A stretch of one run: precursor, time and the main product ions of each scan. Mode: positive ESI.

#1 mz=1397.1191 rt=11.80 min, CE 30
184.0743 100%; 187.1595 60%; 200.9367 58%; 467.1904 60%; 518.7199 65%

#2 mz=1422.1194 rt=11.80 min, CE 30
184.0731 100%; 319.2431 71%; 1095.3483 87%; 1181.1100 70%

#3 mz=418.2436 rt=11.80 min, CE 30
52.2080 93%; 53.4880 90%; 84.9888 96%; 100.2629 100%; 112.0938 90%

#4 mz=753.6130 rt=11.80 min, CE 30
86.0962 2%; 184.0733 100%; 753.6125 2%

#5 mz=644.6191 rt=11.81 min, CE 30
89.0593 100%; 118.0776 48%; 133.0855 71%; 216.9183 48%; 245.2817 61%; 625.2938 47%

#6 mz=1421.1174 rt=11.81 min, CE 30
184.0725 100%; 184.3207 46%; 354.5757 53%; 494.5157 57%

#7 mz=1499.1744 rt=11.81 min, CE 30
184.0730 100%; 746.5692 6%; 753.6089 6%

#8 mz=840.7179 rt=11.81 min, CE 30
145.7564 19%; 156.4596 19%; 184.0730 100%; 361.4217 22%

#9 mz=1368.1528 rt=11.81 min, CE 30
184.0734 100%; 208.1824 49%; 267.9456 54%; 309.3105 48%; 454.4251 52%

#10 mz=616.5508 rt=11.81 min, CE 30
97.1010 68%; 111.1169 62%; 113.0597 100%; 151.9188 32%; 233.8373 33%; 251.2861 29%; 397.8542 30%

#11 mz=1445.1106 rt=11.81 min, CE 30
184.0732 100%; 216.9117 37%; 437.9274 48%; 469.5486 46%; 682.8940 40%

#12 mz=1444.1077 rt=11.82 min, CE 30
184.0736 100%; 249.1293 16%; 730.3007 17%; 831.5826 20%; 878.3352 19%

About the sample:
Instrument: Thermo Orbitrap ID-X Tribrid
Sample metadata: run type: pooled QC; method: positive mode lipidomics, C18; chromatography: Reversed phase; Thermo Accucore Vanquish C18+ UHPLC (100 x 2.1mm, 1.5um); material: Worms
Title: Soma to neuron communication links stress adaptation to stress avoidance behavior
